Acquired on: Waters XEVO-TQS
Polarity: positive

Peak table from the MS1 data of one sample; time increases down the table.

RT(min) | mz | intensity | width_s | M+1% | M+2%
6.73 | 172.814 | 4.9e6 | 161 | - | -
6.73 | 248.762 | 4.1e6 | 22 | - | -
6.73 | 343.978 | 3.4e6 | 5 | - | -
6.73 | 87.063 | 3.2e6 | 6 | - | -
6.73 | 87.319 | 3.0e6 | 9 | - | -
6.73 | 150.528 | 2.9e6 | 25 | - | -
6.73 | 344.042 | 2.6e6 | 7 | - | -
6.75 | 172.878 | 5.2e6 | 166 | - | -
6.75 | 560.581 | 3.7e6 | 6 | - | -
6.75 | 86.678 | 3.2e6 | 14 | - | -
6.75 | 142.075 | 3.1e6 | 23 | - | -
6.75 | 86.742 | 3.0e6 | 9 | - | -
6.77 | 148.927 | 4.0e6 | 11 | - | -
6.77 | 98.142 | 3.8e6 | 11 | - | -
6.77 | 560.005 | 3.7e6 | 7 | - | -
6.77 | 141.050 | 3.7e6 | 8 | - | -
6.77 | 358.065 | 3.4e6 | 5 | - | -
6.77 | 148.863 | 3.2e6 | 11 | - | -
6.77 | 115.690 | 2.6e6 | 18 | - | -
6.78 | 560.325 | 5.7e6 | 5 | - | -
6.78 | 560.069 | 4.5e6 | 6 | - | -
6.78 | 357.937 | 4.3e6 | 6 | - | -
6.78 | 560.517 | 4.2e6 | 7 | - | -
6.78 | 59.395 | 4.1e6 | 90 | - | -
6.78 | 117.291 | 3.5e6 | 12 | - | -
6.78 | 148.607 | 3.5e6 | 10 | - | -
6.78 | 559.813 | 3.2e6 | 5 | - | -
6.78 | 100.064 | 3.1e6 | 13 | - | -
6.78 | 358.385 | 2.9e6 | 5 | - | -
6.78 | 98.655 | 2.4e6 | 13 | - | -
6.80 | 279.434 | 4.1e6 | 11 | - | -
6.80 | 278.602 | 4.1e6 | 8 | - | -
6.80 | 199.582 | 3.1e6 | 14 | - | -
6.80 | 560.645 | 2.8e6 | 5 | - | -
6.80 | 159.302 | 2.7e6 | 13 | - | -
6.82 | 117.163 | 4.2e6 | 11 | - | -
6.82 | 140.794 | 3.1e6 | 6 | - | -
6.82 | 181.651 | 3.1e6 | 15 | - | -
6.82 | 117.099 | 3.0e6 | 10 | - | -
6.83 | 344.170 | 3.6e6 | 10 | - | -
6.83 | 144.637 | 3.5e6 | 22 | - | -
6.83 | 158.405 | 3.4e6 | 16 | - | -
6.85 | 121.710 | 3.8e6 | 16 | - | -
6.85 | 141.691 | 2.9e6 | 12 | - | -
6.85 | 177.297 | 2.6e6 | 18 | - | -
6.85 | 141.178 | 2.4e6 | 4 | - | -
6.87 | 86.935 | 2.9e6 | 10 | - | -
6.88 | 519.734 | 5.8e6 | 5 | - | -
6.88 | 521.526 | 5.7e6 | 4 | - | -
6.88 | 521.462 | 5.4e6 | 5 | - | -
6.88 | 521.590 | 5.3e6 | 4 | - | -
6.88 | 181.523 | 4.4e6 | 68 | - | -
6.88 | 199.838 | 3.7e6 | 22 | - | -
6.88 | 166.538 | 3.2e6 | 22 | - | -
6.88 | 118.444 | 3.0e6 | 6 | - | -
6.88 | 171.277 | 2.7e6 | 5 | - | -
6.88 | 185.302 | 2.7e6 | 6 | - | -
6.90 | 115.818 | 3.5e6 | 70 | - | -
6.90 | 117.227 | 3.5e6 | 10 | - | -
6.90 | 116.907 | 3.4e6 | 8 | - | -
6.90 | 117.035 | 3.3e6 | 13 | - | -
6.90 | 121.646 | 2.3e6 | 6 | - | -
6.92 | 127.986 | 5.8e6 | 92 | - | -
6.92 | 127.666 | 4.2e6 | 75 | - | -
6.92 | 122.350 | 3.8e6 | 12 | - | -
6.92 | 219.369 | 3.8e6 | 16 | - | -
6.92 | 56.193 | 3.6e6 | 16 | - | -
6.93 | 128.434 | 4.4e6 | 35 | - | -
6.93 | 181.716 | 4.1e6 | 73 | - | -
6.93 | 127.602 | 3.7e6 | 15 | - | -
6.93 | 140.858 | 3.4e6 | 13 | - | -
6.93 | 115.626 | 3.3e6 | 15 | - | -
6.93 | 158.533 | 3.0e6 | 26 | - | -
6.93 | 217.192 | 3.0e6 | 10 | - | -
6.93 | 112.104 | 2.5e6 | 6 | - | -
6.95 | 219.434 | 3.3e6 | 15 | - | -
6.95 | 97.758 | 3.3e6 | 48 | - | -
6.97 | 181.844 | 4.6e6 | 22 | - | -
6.97 | 116.010 | 4.1e6 | 61 | - | -
6.97 | 87.191 | 3.7e6 | 18 | - | -
6.97 | 605.590 | 3.6e6 | 17 | - | -
6.97 | 116.138 | 3.3e6 | 21 | - | -
6.97 | 140.986 | 3.0e6 | 9 | - | -
6.97 | 141.563 | 2.8e6 | 10 | - | -
6.97 | 142.267 | 2.6e6 | 11 | - | -
6.98 | 143.932 | 4.3e6 | 9 | - | -
6.98 | 98.911 | 3.9e6 | 11 | - | -
6.98 | 115.946 | 3.2e6 | 12 | - | -
6.98 | 184.469 | 2.8e6 | 7 | - | -
6.98 | 177.169 | 2.4e6 | 10 | - | -
7.00 | 387.967 | 4.0e6 | 5 | - | -
7.00 | 388.095 | 3.9e6 | 6 | - | -
7.00 | 99.167 | 3.7e6 | 25 | - | -
7.00 | 145.149 | 3.6e6 | 51 | - | -
7.00 | 388.287 | 3.6e6 | 6 | - | -
7.00 | 97.630 | 3.1e6 | 13 | - | -
7.00 | 388.351 | 2.6e6 | 8 | - | -
7.02 | 388.479 | 4.3e6 | 5 | - | -
7.02 | 388.159 | 4.1e6 | 7 | - | -
7.02 | 141.114 | 2.8e6 | 7 | - | -
7.03 | 402.309 | 6.0e6 | 5 | - | -
7.03 | 402.053 | 6.0e6 | 6 | - | -
7.03 | 402.501 | 5.8e6 | 4 | - | -
7.03 | 401.925 | 5.4e6 | 6 | - | -
7.03 | 401.861 | 4.7e6 | 5 | - | -
7.03 | 182.932 | 4.6e6 | 124 | - | -
7.03 | 124.720 | 3.7e6 | 24 | - | -
7.03 | 98.270 | 3.4e6 | 12 | - | -
7.03 | 218.665 | 3.3e6 | 21 | - | -
7.03 | 141.947 | 3.2e6 | 30 | - | -
7.03 | 161.159 | 2.6e6 | 7 | - | -
7.05 | 401.797 | 5.3e6 | 6 | - | -
7.05 | 402.629 | 4.8e6 | 4 | - | -
7.05 | 140.730 | 4.1e6 | 39 | - | -
7.05 | 182.484 | 3.6e6 | 10 | - | -
7.05 | 199.454 | 3.1e6 | 13 | - | -
7.05 | 161.223 | 2.7e6 | 17 | - | -
7.05 | 605.718 | 2.6e6 | 5 | - | -
7.05 | 609.175 | 2.4e6 | 6 | - | -
7.05 | 141.627 | 2.2e6 | 5 | - | -
7.07 | 152.898 | 3.1e6 | 9 | - | -
7.07 | 177.233 | 3.1e6 | 19 | - | -
7.07 | 182.420 | 2.5e6 | 10 | - | -
7.08 | 141.050 | 3.3e6 | 14 | - | -
7.10 | 86.999 | 5.3e6 | 10 | - | -
7.10 | 116.074 | 3.7e6 | 19 | - | -
7.10 | 157.445 | 3.7e6 | 64 | - | -
7.10 | 87.063 | 3.5e6 | 20 | - | -
7.10 | 198.622 | 3.4e6 | 16 | - | -
7.10 | 86.742 | 3.3e6 | 4 | - | -
7.10 | 143.036 | 3.3e6 | 38 | - | -
7.10 | 124.656 | 2.9e6 | 6 | - | -
7.10 | 140.666 | 2.3e6 | 7 | - | -
7.12 | 648.100 | 5.5e6 | 5 | - | -
7.12 | 158.469 | 4.0e6 | 23 | - | -
7.12 | 216.936 | 3.7e6 | 11 | - | -
7.12 | 647.844 | 3.5e6 | 5 | - | -
7.12 | 140.794 | 3.1e6 | 14 | - | -
7.12 | 122.286 | 3.0e6 | 6 | - | -
7.12 | 145.277 | 3.0e6 | 6 | - | -
7.12 | 283.020 | 2.9e6 | 13 | - | -
7.13 | 647.972 | 6.0e6 | 5 | - | -
7.13 | 648.613 | 5.8e6 | 4 | - | -
7.13 | 648.485 | 5.6e6 | 6 | - | -
7.13 | 199.966 | 3.7e6 | 67 | - | -
7.13 | 217.192 | 3.0e6 | 11 | - | -
7.13 | 177.937 | 2.9e6 | 9 | - | -
7.15 | 143.164 | 3.9e6 | 17 | - | -
7.15 | 143.292 | 3.0e6 | 11 | - | -
7.15 | 177.041 | 2.6e6 | 17 | - | -
7.15 | 98.911 | 2.4e6 | 16 | - | -
7.17 | 115.754 | 3.8e6 | 41 | - | -
7.17 | 142.011 | 3.7e6 | 26 | - | -
7.17 | 171.085 | 3.6e6 | 17 | - | -
7.17 | 111.399 | 3.5e6 | 8 | - | -
7.17 | 110.567 | 3.1e6 | 7 | - | -
7.17 | 153.090 | 3.1e6 | 7 | - | -
7.17 | 153.282 | 3.0e6 | 8 | - | -
7.17 | 148.991 | 2.8e6 | 17 | - | -
7.17 | 177.105 | 2.6e6 | 6 | - | -
7.19 | 144.573 | 4.6e6 | 41 | - | -
7.19 | 125.232 | 3.3e6 | 14 | - | -
7.19 | 181.651 | 3.1e6 | 9 | - | -
7.19 | 200.351 | 2.6e6 | 9 | - | -
7.20 | 166.730 | 4.8e6 | 175 | - | -
7.20 | 182.996 | 4.8e6 | 86 | - | -
7.20 | 144.060 | 4.6e6 | 8 | - | -
7.20 | 159.238 | 4.3e6 | 31 | - | -
7.20 | 181.908 | 4.2e6 | 120 | - | -
7.20 | 122.222 | 4.1e6 | 27 | - | -
7.20 | 56.257 | 3.7e6 | 9 | - | -
7.20 | 159.302 | 3.5e6 | 7 | - | -
7.20 | 148.863 | 3.2e6 | 7 | - | -
7.20 | 140.538 | 2.9e6 | 9 | - | -
7.22 | 141.819 | 3.8e6 | 18 | - | -
7.22 | 141.114 | 3.2e6 | 5 | - | -
7.22 | 141.178 | 3.1e6 | 17 | - | -
7.22 | 124.784 | 2.5e6 | 7 | - | -
7.24 | 142.139 | 5.6e6 | 7 | - | -
7.24 | 609.559 | 5.1e6 | 5 | - | -
7.24 | 609.623 | 4.6e6 | 9 | - | -
7.24 | 129.331 | 3.8e6 | 8 | - | -
7.24 | 182.548 | 3.6e6 | 31 | - | -
7.24 | 140.922 | 3.6e6 | 31 | - | -
7.24 | 432.082 | 3.3e6 | 5 | - | -
7.24 | 140.858 | 2.7e6 | 14 | - | -
7.24 | 157.381 | 2.4e6 | 10 | - | -
7.25 | 446.616 | 5.7e6 | 6 | - | -
7.25 | 609.303 | 5.6e6 | 6 | - | -
7.25 | 125.296 | 4.6e6 | 23 | - | -
7.25 | 142.651 | 3.9e6 | 20 | - | -
7.25 | 144.509 | 3.7e6 | 17 | - | -
7.25 | 127.602 | 3.6e6 | 16 | - | -
7.25 | 216.808 | 3.4e6 | 31 | - | -
7.25 | 87.063 | 3.4e6 | 7 | - | -
7.25 | 183.381 | 3.3e6 | 15 | - | -
7.25 | 198.557 | 3.0e6 | 24 | - | -
7.27 | 691.891 | 5.2e6 | 5 | - | -
7.27 | 199.262 | 5.2e6 | 148 | - | -
7.27 | 445.784 | 4.8e6 | 4 | - | -
7.27 | 159.174 | 4.7e6 | 82 | - | -
7.27 | 165.642 | 4.4e6 | 52 | - | -
7.27 | 97.630 | 4.0e6 | 6 | - | -
7.27 | 150.528 | 3.9e6 | 25 | - | -
7.27 | 115.882 | 3.8e6 | 37 | - | -
7.27 | 115.562 | 3.3e6 | 16 | - | -
7.27 | 55.552 | 3.0e6 | 12 | - | -
7.27 | 148.927 | 2.8e6 | 7 | - | -
7.29 | 691.955 | 5.7e6 | 6 | - | -
7.29 | 279.370 | 4.4e6 | 91 | - | -
7.29 | 199.454 | 3.5e6 | 5 | - | -
7.29 | 118.444 | 3.1e6 | 35 | - | -
7.30 | 183.637 | 5.2e6 | 57 | - | -
7.30 | 141.243 | 3.3e6 | 6 | - | -
7.30 | 115.946 | 3.0e6 | 13 | - | -
7.30 | 605.782 | 3.0e6 | 13 | - | -
7.30 | 87.191 | 2.6e6 | 9 | - | -
7.30 | 153.154 | 2.5e6 | 8 | - | -
7.32 | 167.307 | 5.4e6 | 110 | - | -
7.32 | 166.666 | 4.4e6 | 171 | - | -
7.32 | 116.266 | 3.7e6 | 13 | - | -
7.32 | 199.838 | 3.7e6 | 22 | - | -
7.32 | 161.223 | 2.4e6 | 10 | - | -
7.34 | 182.228 | 4.9e6 | 45 | - | -
7.34 | 145.213 | 3.6e6 | 52 | - | -
7.34 | 98.142 | 3.5e6 | 37 | - | -
7.34 | 160.711 | 3.1e6 | 7 | - | -
7.34 | 98.783 | 2.8e6 | 12 | - | -
7.34 | 171.021 | 2.6e6 | 15 | - | -
7.35 | 181.972 | 6.0e6 | 36 | - | -
7.35 | 121.710 | 3.6e6 | 18 | - | -
7.35 | 166.410 | 3.6e6 | 27 | - | -
7.35 | 200.286 | 3.2e6 | 16 | - | -
7.35 | 128.819 | 3.1e6 | 10 | - | -
7.35 | 199.646 | 2.6e6 | 5 | - | -
7.37 | 111.399 | 4.6e6 | 8 | - | -
7.37 | 182.356 | 4.0e6 | 62 | - | -
7.37 | 121.838 | 4.0e6 | 8 | - | -
7.37 | 217.064 | 3.2e6 | 9 | - | -
7.37 | 239.093 | 3.2e6 | 19 | - | -
7.37 | 216.872 | 3.2e6 | 12 | - | -
7.37 | 142.139 | 2.6e6 | 10 | - | -
7.39 | 653.350 | 5.7e6 | 4 | - | -
7.39 | 653.158 | 5.6e6 | 5 | - | -
7.39 | 652.966 | 5.4e6 | 4 | - | -
7.39 | 653.030 | 5.0e6 | 4 | - | -
7.39 | 55.809 | 4.5e6 | 91 | - | -
7.39 | 121.966 | 3.8e6 | 38 | - | -
7.39 | 223.468 | 2.9e6 | 6 | - | -
7.40 | 173.455 | 5.2e6 | 80 | - | -
7.40 | 123.631 | 4.7e6 | 34 | - | -
7.40 | 55.745 | 4.0e6 | 133 | - | -
7.40 | 98.206 | 2.8e6 | 34 | - | -
7.42 | 736.258 | 6.0e6 | 7 | - | -
7.42 | 736.514 | 5.5e6 | 4 | - | -
7.42 | 182.676 | 4.3e6 | 84 | - | -
7.42 | 166.538 | 3.4e6 | 36 | - | -
7.42 | 170.957 | 2.8e6 | 12 | - | -
7.44 | 736.130 | 5.8e6 | 4 | - | -
7.44 | 736.322 | 5.8e6 | 7 | - | -
7.44 | 736.386 | 5.6e6 | 5 | - | -
7.44 | 59.395 | 4.1e6 | 51 | - | -
7.44 | 736.578 | 3.8e6 | 7 | - | -
7.44 | 121.774 | 3.7e6 | 37 | - | -
7.44 | 116.138 | 3.3e6 | 7 | - | -
7.44 | 185.046 | 3.2e6 | 12 | - | -
7.44 | 124.784 | 3.0e6 | 8 | - | -
7.45 | 98.719 | 3.8e6 | 51 | - | -
7.45 | 56.193 | 3.7e6 | 56 | - | -
7.45 | 181.651 | 3.6e6 | 10 | - | -
7.45 | 183.381 | 3.5e6 | 7 | - | -
7.45 | 283.276 | 2.8e6 | 7 | - | -
7.47 | 165.962 | 5.1e6 | 133 | - | -
7.47 | 122.158 | 3.7e6 | 34 | - | -
7.47 | 99.231 | 2.4e6 | 16 | - | -
7.49 | 182.164 | 5.0e6 | 109 | - | -
7.49 | 280.971 | 4.1e6 | 7 | - | -
7.49 | 97.694 | 3.7e6 | 59 | - | -
7.49 | 173.583 | 2.7e6 | 13 | - | -
7.50 | 144.765 | 4.5e6 | 88 | - | -
7.50 | 282.828 | 2.8e6 | 10 | - | -
7.50 | 98.911 | 2.7e6 | 8 | - | -
7.52 | 173.006 | 5.8e6 | 150 | - | -
7.52 | 357.361 | 5.3e6 | 4 | - | -
7.52 | 199.326 | 4.8e6 | 238 | - | -
7.52 | 121.902 | 4.1e6 | 34 | - | -
7.52 | 148.735 | 3.6e6 | 12 | - | -
7.52 | 140.986 | 3.5e6 | 19 | - | -
7.52 | 142.715 | 3.3e6 | 18 | - | -
7.52 | 198.173 | 2.5e6 | 8 | - | -
7.54 | 122.286 | 3.7e6 | 28 | - | -
7.54 | 98.847 | 3.6e6 | 11 | - | -
7.54 | 124.336 | 3.6e6 | 8 | - | -
7.54 | 128.434 | 3.1e6 | 9 | - | -
7.54 | 298.196 | 2.5e6 | 11 | - | -
7.54 | 178.001 | 2.4e6 | 7 | - | -
7.55 | 166.218 | 5.5e6 | 154 | - | -
7.55 | 138.489 | 4.8e6 | 8 | - | -
7.55 | 182.612 | 4.3e6 | 70 | - | -
7.55 | 55.681 | 4.2e6 | 51 | - | -
7.55 | 173.519 | 4.1e6 | 56 | - | -
7.55 | 216.936 | 4.0e6 | 6 | - | -
7.57 | 110.823 | 5.0e6 | 28 | - | -
7.57 | 138.553 | 4.6e6 | 74 | - | -
7.57 | 177.105 | 3.2e6 | 7 | - | -
7.57 | 281.163 | 2.4e6 | 6 | - | -
7.59 | 183.316 | 4.2e6 | 8 | - | -
7.59 | 121.838 | 3.8e6 | 11 | - | -
7.59 | 115.818 | 2.7e6 | 14 | - | -
7.59 | 140.538 | 2.6e6 | 8 | - | -
7.60 | 216.872 | 3.7e6 | 16 | - | -
7.62 | 144.637 | 4.5e6 | 46 | - | -
7.62 | 166.602 | 4.5e6 | 55 | - | -
7.62 | 158.469 | 3.3e6 | 21 | - | -
7.62 | 217.384 | 3.0e6 | 8 | - | -
7.62 | 176.721 | 2.7e6 | 9 | - | -
7.64 | 115.946 | 4.5e6 | 12 | - | -
7.64 | 217.000 | 4.1e6 | 55 | - | -
7.64 | 280.907 | 3.5e6 | 6 | - | -
7.64 | 216.744 | 3.4e6 | 11 | - | -
7.64 | 158.405 | 3.3e6 | 9 | - | -
7.64 | 140.666 | 3.2e6 | 8 | - | -
7.64 | 282.956 | 3.0e6 | 9 | - | -
7.65 | 534.908 | 5.2e6 | 8 | - | -
7.65 | 143.036 | 3.7e6 | 36 | - | -
7.65 | 161.095 | 3.7e6 | 13 | - | -
7.65 | 199.710 | 3.5e6 | 11 | - | -
7.65 | 181.651 | 3.4e6 | 10 | - | -
7.65 | 142.780 | 3.0e6 | 12 | - | -
7.65 | 177.361 | 2.4e6 | 7 | - | -
7.67 | 740.355 | 6.0e6 | 7 | - | -
7.67 | 740.419 | 5.9e6 | 4 | - | -
7.67 | 740.227 | 5.8e6 | 4 | - | -
7.67 | 740.099 | 5.3e6 | 4 | - | -
7.67 | 182.292 | 5.0e6 | 89 | - | -
7.67 | 143.164 | 4.2e6 | 17 | - | -
7.67 | 144.573 | 4.0e6 | 38 | - | -
7.67 | 298.900 | 3.7e6 | 12 | - | -
7.67 | 177.169 | 3.5e6 | 24 | - | -
7.67 | 129.011 | 2.4e6 | 5 | - | -
7.69 | 279.498 | 3.3e6 | 6 | - | -
7.69 | 171.021 | 3.1e6 | 7 | - | -
7.70 | 198.622 | 4.2e6 | 46 | - | -
7.70 | 183.316 | 4.2e6 | 9 | - | -
7.70 | 605.910 | 4.1e6 | 5 | - | -
7.70 | 182.420 | 2.8e6 | 4 | - | -
7.72 | 182.612 | 4.8e6 | 12 | - | -
7.72 | 156.420 | 3.8e6 | 13 | - | -
7.72 | 297.491 | 3.6e6 | 6 | - | -
7.72 | 120.877 | 2.8e6 | 10 | - | -
7.72 | 298.068 | 2.8e6 | 17 | - | -
7.74 | 159.238 | 3.8e6 | 21 | - | -
7.74 | 171.213 | 3.1e6 | 12 | - | -
7.75 | 123.695 | 4.2e6 | 19 | - | -
7.75 | 97.950 | 4.0e6 | 27 | - | -
7.75 | 98.078 | 3.4e6 | 21 | - | -
7.75 | 116.074 | 3.4e6 | 17 | - | -
7.75 | 97.886 | 3.3e6 | 10 | - | -
7.75 | 219.562 | 2.5e6 | 12 | - | -
7.77 | 173.198 | 6.0e6 | 177 | - | -
7.77 | 166.346 | 4.7e6 | 79 | - | -
7.77 | 59.459 | 4.1e6 | 21 | - | -
7.77 | 184.405 | 4.0e6 | 21 | - | -
7.77 | 56.257 | 3.7e6 | 33 | - | -
7.77 | 97.822 | 3.2e6 | 9 | - | -
7.79 | 211.877 | 5.7e6 | 16 | - | -
7.79 | 176.849 | 3.9e6 | 43 | - | -
7.79 | 128.434 | 3.8e6 | 20 | - | -
7.79 | 216.936 | 3.6e6 | 7 | - | -
7.79 | 280.779 | 3.6e6 | 8 | - | -
7.79 | 217.064 | 3.3e6 | 19 | - | -
7.79 | 152.706 | 3.1e6 | 8 | - | -
7.80 | 578.892 | 5.8e6 | 4 | - | -
7.80 | 212.005 | 5.6e6 | 12 | - | -
7.80 | 578.828 | 5.2e6 | 7 | - | -
7.80 | 177.233 | 4.6e6 | 8 | - | -
7.80 | 212.454 | 4.3e6 | 12 | - | -
7.80 | 279.434 | 3.9e6 | 32 | - | -
7.80 | 211.749 | 3.7e6 | 15 | - | -
7.80 | 608.919 | 3.6e6 | 7 | - | -
7.80 | 298.004 | 3.6e6 | 12 | - | -
7.80 | 143.100 | 3.5e6 | 47 | - | -
7.80 | 212.518 | 3.4e6 | 10 | - | -
7.80 | 178.129 | 3.4e6 | 6 | - | -
7.80 | 297.876 | 3.2e6 | 8 | - | -
7.80 | 143.228 | 2.7e6 | 10 | - | -
7.82 | 212.133 | 5.4e6 | 15 | - | -
7.82 | 212.197 | 4.8e6 | 19 | - | -
7.82 | 148.735 | 4.8e6 | 20 | - | -
7.82 | 158.597 | 4.5e6 | 28 | - | -
7.82 | 212.390 | 4.4e6 | 15 | - | -
7.82 | 218.665 | 3.8e6 | 22 | - | -
7.82 | 141.050 | 3.6e6 | 13 | - | -
7.82 | 199.838 | 3.6e6 | 16 | - | -
7.82 | 121.070 | 3.1e6 | 7 | - | -
7.84 | 212.261 | 5.2e6 | 15 | - | -
7.84 | 278.730 | 4.3e6 | 127 | - | -
7.84 | 99.167 | 3.6e6 | 30 | - | -
7.84 | 176.977 | 3.3e6 | 21 | - | -
7.85 | 55.873 | 4.1e6 | 138 | - | -
